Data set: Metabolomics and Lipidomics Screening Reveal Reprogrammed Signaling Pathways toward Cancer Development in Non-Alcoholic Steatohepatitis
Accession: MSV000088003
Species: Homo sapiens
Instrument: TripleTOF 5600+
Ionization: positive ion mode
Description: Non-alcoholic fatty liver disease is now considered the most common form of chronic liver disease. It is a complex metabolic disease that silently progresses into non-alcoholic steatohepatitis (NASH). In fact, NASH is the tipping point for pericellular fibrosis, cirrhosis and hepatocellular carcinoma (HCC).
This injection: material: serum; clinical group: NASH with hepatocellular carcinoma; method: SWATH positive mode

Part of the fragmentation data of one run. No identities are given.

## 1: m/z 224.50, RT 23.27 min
[81.0700, 462];[93.0698, 318];[119.0862, 239];[131.0892, 405];[133.1016, 281];[137.1000, 299];[140.9981, 232];[149.0253, 999];[161.1300, 263];[163.1059, 218];[163.1500, 310];[177.0550, 308];[189.1650, 486];[205.1623, 820];[207.1731, 598];[213.1169, 318];[221.1497, 236];[221.1809, 218]

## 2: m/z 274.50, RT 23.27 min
[67.0550, 146];[81.0713, 203];[95.0846, 191];[109.1002, 88];[119.0855, 71];[123.1173, 66];[133.0996, 91];[137.1338, 85];[147.1219, 92];[149.0230, 999];[150.0277, 90];[151.1497, 73];[173.1346, 69];[193.1568, 69];[245.2260, 152];[261.2226, 72];[263.2394, 169];[270.2820, 65]

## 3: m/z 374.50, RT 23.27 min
[67.0548, 214];[71.0836, 110];[81.0678, 117];[97.0999, 129];[123.1146, 434];[149.0231, 959];[167.0354, 506];[171.1221, 341];[201.9206, 371];[341.0838, 482];[341.2936, 485];[342.3029, 241];[359.2881, 742];[366.2951, 999];[367.3284, 500]

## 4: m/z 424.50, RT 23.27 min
[97.1027, 212];[135.1178, 300];[273.2115, 213];[277.2318, 573];[305.2498, 341];[385.3041, 338];[391.3561, 386];[400.3368, 517];[403.3647, 999];[404.3581, 217];[405.3776, 782];[406.3843, 347];[413.3480, 528];[415.3706, 614];[417.3461, 532];[417.3836, 264];[419.3334, 352];[420.3259, 265]

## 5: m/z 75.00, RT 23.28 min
[53.0377, 106];[55.0559, 48];[56.0477, 67];[59.0562, 234];[60.0436, 999];[60.0777, 40];[61.0396, 174];[70.0626, 123];[72.0424, 48];[72.0785, 48]

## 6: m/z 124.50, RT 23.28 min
[59.0481, 334];[65.0371, 275];[72.0809, 450];[73.0638, 591];[77.0393, 229];[79.0489, 247];[80.0485, 173];[91.0512, 170];[92.0482, 186];[93.0560, 283];[106.0650, 447];[107.0741, 225];[108.0774, 675];[109.0101, 227];[109.0771, 210];[120.0812, 247];[121.0820, 196];[122.0956, 999]

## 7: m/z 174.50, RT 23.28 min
[91.0564, 67];[93.0672, 72];[102.0927, 74];[121.1005, 65];[131.0732, 67];[133.0969, 76];[135.1105, 82];[149.0247, 77];[151.1071, 60];[156.0769, 76];[158.0994, 96];[158.1546, 999];[159.0975, 73];[159.1599, 128];[163.1299, 96];[168.1438, 134];[170.1003, 141];[172.1003, 117]

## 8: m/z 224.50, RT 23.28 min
[91.0523, 293];[95.0844, 354];[119.0841, 320];[123.1144, 294];[133.0983, 288];[145.1006, 335];[149.0228, 885];[159.0556, 280];[177.1621, 463];[189.1620, 383];[195.1127, 309];[204.1352, 379];[205.1566, 999];[207.1716, 482];[209.1544, 442];[211.1256, 362];[219.1711, 371];[220.1856, 746]

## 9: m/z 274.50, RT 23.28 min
[67.0536, 153];[81.0697, 167];[95.0849, 113];[109.0993, 108];[121.0998, 86];[137.1335, 103];[145.1010, 91];[147.1145, 85];[149.0220, 999];[149.1303, 97];[150.0219, 124];[151.1107, 81];[165.1321, 112];[209.1544, 140];[245.2256, 191];[261.2195, 86];[263.2382, 209];[270.2785, 139]

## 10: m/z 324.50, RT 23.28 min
[55.0535, 49];[57.0699, 100];[69.0691, 55];[91.0531, 126];[98.9847, 198];[109.0983, 138];[123.1129, 368];[129.0510, 75];[137.0897, 155];[161.1353, 254];[163.1458, 85];[201.1665, 188];[263.2361, 215];[281.2565, 168];[310.3112, 999]

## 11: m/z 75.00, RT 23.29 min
[51.0238, 115];[53.0035, 64];[53.0399, 222];[55.0546, 53];[58.0288, 67];[58.0683, 129];[59.0505, 321];[59.0634, 83];[60.0450, 999];[60.0837, 73];[61.0390, 161];[63.9965, 57];[66.0375, 43];[68.0494, 44];[69.0446, 118];[70.0657, 157];[72.0452, 212];[72.0833, 91]

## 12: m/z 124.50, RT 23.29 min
[59.0500, 340];[60.0452, 212];[65.0403, 526];[72.0821, 366];[73.0650, 669];[77.0391, 439];[92.0530, 208];[93.0576, 228];[100.0770, 318];[106.0663, 234];[107.0774, 414];[108.0817, 999];[109.0123, 420];[109.0765, 274];[114.0918, 242];[117.0595, 205];[121.0844, 369];[122.0973, 800]
